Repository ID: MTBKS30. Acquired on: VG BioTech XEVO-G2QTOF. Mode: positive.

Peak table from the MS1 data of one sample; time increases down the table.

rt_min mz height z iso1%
5.75 470.266 6.1e2 - -
5.75 531.205 3.1e2 - -
5.75 535.235 2.8e2 - -
5.76 576.307 4.3e2 1 34
5.77 169.977 4.7e2 - -
5.77 130.967 3.7e2 - -
5.77 128.950 3.3e2 - -
5.77 433.240 3.7e2 - -
5.78 186.957 3.0e2 - -
5.78 170.091 3.4e2 - -
5.80 184.985 3.7e2 - -
5.81 112.018 6.8e2 - -
5.81 169.977 5.7e2 - -
5.81 110.020 4.2e2 - -
5.81 153.129 3.1e2 - -
5.83 169.976 5.1e2 - -
5.83 171.102 4.5e2 - -
5.83 184.989 2.9e2 - -
5.84 533.224 3.4e2 - -
5.84 319.191 4.2e2 - -
5.85 112.016 3.2e2 - -
5.85 1091.549 3.2e2 - -
5.85 1091.502 4.8e2 - -
5.86 1152.469 6.1e2 - -
5.86 301.179 7.1e2 1 30
5.86 1173.486 3.4e2 - -
5.87 1017.479 5.0e2 1 69
5.87 1134.459 7.1e2 - -
5.87 1037.486 3.4e2 - -
5.87 1092.511 3.5e2 - -
5.87 1169.980 3.1e2 - -
5.87 605.185 3.0e2 - -
5.87 1153.435 5.1e2 - -
5.87 999.454 3.5e2 - -
5.87 973.550 3.2e2 - -
5.87 1074.517 2.9e2 - -
5.88 513.197 5.5e2 - -
5.88 1037.471 4.0e2 - -
5.88 974.541 3.0e2 1 49
5.88 1091.486 6.1e2 - -
5.88 382.134 4.7e2 - -
5.88 452.253 7.5e2 1 24
5.88 95.086 3.9e2 - -
5.88 1098.422 2.9e2 - -
5.88 1134.425 6.0e2 - -
5.88 151.076 4.8e2 - -
5.88 1135.447 7.3e2 1 54
5.88 1017.462 6.7e2 1 59
5.88 955.514 3.5e2 - -
5.89 1097.414 3.5e2 - -
5.89 612.289 3.8e2 - -
5.89 1017.475 6.2e2 1 71
5.89 1037.489 4.7e2 1 41
5.89 471.266 3.6e2 - -
5.89 1055.499 7.2e2 - -
5.89 171.089 4.9e2 - -
5.89 624.198 3.5e2 - -
5.89 603.279 2.9e2 - -
5.89 171.092 6.2e2 - -
5.89 265.160 4.9e2 - -
5.89 471.259 4.2e2 - -
5.89 623.207 4.4e2 - -
5.89 624.190 4.4e2 - -
5.89 1036.445 3.8e2 - -
5.89 631.298 3.7e2 - -
5.89 973.525 3.7e2 1 73
5.89 363.128 2.9e2 - -
5.90 434.239 4.9e2 - -
5.90 1115.422 3.5e2 - -
5.90 1173.472 6.3e2 1 25
5.90 124.084 5.6e2 - -
5.90 630.286 5.0e2 - -
5.90 1055.518 3.4e2 - -
5.90 1169.966 3.1e2 1 66
5.90 488.271 7.5e2 - -
5.90 735.311 6.9e2 1 49
5.90 151.074 5.3e2 - -
5.90 937.503 2.9e2 - -
5.90 382.138 7.3e2 - -
5.90 107.085 5.9e2 - -
5.90 1017.461 5.1e2 - -
5.90 1055.474 3.4e2 - -
5.90 973.538 4.6e2 - -
5.90 513.190 4.4e2 - -
5.90 1092.500 3.7e2 - -
5.91 1135.460 4.4e2 - -
5.91 603.269 3.8e2 - -
5.91 95.086 2.9e2 - -
5.91 1017.481 3.6e2 1 63
5.91 1135.441 3.5e2 - -
5.91 382.145 3.3e2 - -
5.91 603.259 3.2e2 - -
5.92 301.177 5.2e2 - -
5.92 488.271 5.0e2 - -
5.92 533.200 3.7e2 - -
5.92 1173.489 3.4e2 - -
5.92 1073.479 3.4e2 - -
5.92 126.100 5.0e2 - -
5.92 630.297 6.2e2 - -
5.93 570.239 5.2e2 - -
5.93 602.257 6.1e2 - -
5.93 301.177 4.7e2 1 21
5.93 151.075 4.4e2 - -
5.93 1055.487 3.0e2 - -
5.93 1035.489 5.4e2 - -
5.93 1152.447 5.4e2 - -
5.93 551.230 3.0e2 - -
5.93 415.228 4.9e2 - -
5.93 382.137 2.9e2 - -
5.93 171.094 2.9e2 - -
5.94 570.230 5.1e2 - -
5.94 532.213 5.8e2 - -
5.94 110.019 2.8e2 - -
5.95 433.242 4.6e2 1 20
5.95 623.197 4.4e2 1 31
5.95 128.949 2.8e2 - -
5.96 112.020 4.1e2 - -
5.96 1071.490 2.9e2 - -
5.96 600.314 4.3e2 - -
5.96 602.267 3.6e2 - -
5.96 601.308 3.2e2 - -
5.97 531.215 5.2e2 - -
5.97 531.202 6.7e2 - -
6.00 568.232 5.8e2 - -
6.00 130.968 3.2e2 - -
6.01 153.129 3.3e2 - -
6.01 548.318 3.4e2 - -
6.02 567.235 6.6e2 - -
6.02 125.095 3.7e2 - -
6.02 520.290 4.9e2 1 26
6.03 130.965 3.0e2 - -
6.03 520.279 3.9e2 - -
6.03 123.079 3.2e2 - -
6.03 548.324 5.0e2 1 22
6.04 299.164 3.1e2 - -
6.04 541.219 3.0e2 - -
6.05 133.102 2.8e2 - -
6.05 193.125 5.1e2 - -
6.05 186.959 2.9e2 - -
6.06 157.122 3.0e2 - -
6.06 110.020 4.8e2 - -
6.07 111.522 3.0e2 - -
6.07 224.162 2.9e2 - -
6.09 110.022 4.5e2 - -
6.09 184.986 3.2e2 - -
6.09 128.951 4.3e2 - -
6.10 186.955 2.9e2 - -
6.12 469.262 3.1e2 - -
6.13 130.966 3.1e2 - -
6.13 224.164 2.9e2 - -
6.13 504.292 3.9e2 - -
6.13 169.977 4.6e2 - -
6.14 532.333 3.7e2 - -
6.14 469.258 3.6e2 - -
6.14 283.169 7.0e2 1 32
6.15 532.326 3.1e2 1 38
6.15 184.984 2.9e2 - -
6.16 569.249 4.3e2 - -
6.16 169.082 3.0e2 - -
6.16 551.229 4.1e2 - -
6.16 125.098 3.8e2 - -
6.16 567.222 3.1e2 - -
6.16 224.165 2.8e2 - -
6.17 570.240 3.3e2 - -
6.17 567.234 3.1e2 - -
6.18 153.127 3.0e2 - -
6.18 186.958 2.9e2 - -
6.18 551.228 6.1e2 - -
6.18 130.964 2.9e2 - -
6.18 169.121 2.8e2 - -
6.18 549.218 3.1e2 - -
6.19 244.190 5.2e2 - -
6.19 208.168 3.7e2 - -
6.20 535.242 4.1e2 - -
6.20 533.222 4.3e2 - -
6.20 169.980 3.7e2 - -
6.20 570.248 3.2e2 - -
6.21 517.222 3.1e2 - -
6.21 535.234 5.8e2 - -
6.22 569.249 6.1e2 - -
6.23 553.234 2.8e2 - -
6.23 517.222 3.8e2 - -
6.23 453.266 4.0e2 - -
6.26 1057.518 5.8e2 - -
6.26 533.220 5.5e2 1 39
6.26 607.196 4.8e2 - -
6.26 1137.453 3.8e2 - -
6.26 267.181 2.9e2 - -
6.26 1137.481 7.4e2 1 40
6.27 417.240 2.9e2 - -
6.27 533.210 2.8e2 - -
6.27 471.264 6.1e2 - -
6.28 586.271 3.9e2 - -
6.29 186.957 3.1e2 - -
6.29 184.988 3.0e2 - -
6.29 171.147 2.9e2 - -
6.30 600.285 3.3e2 - -
6.32 186.957 3.0e2 - -
6.33 184.984 5.1e2 - -
6.33 130.966 3.9e2 - -
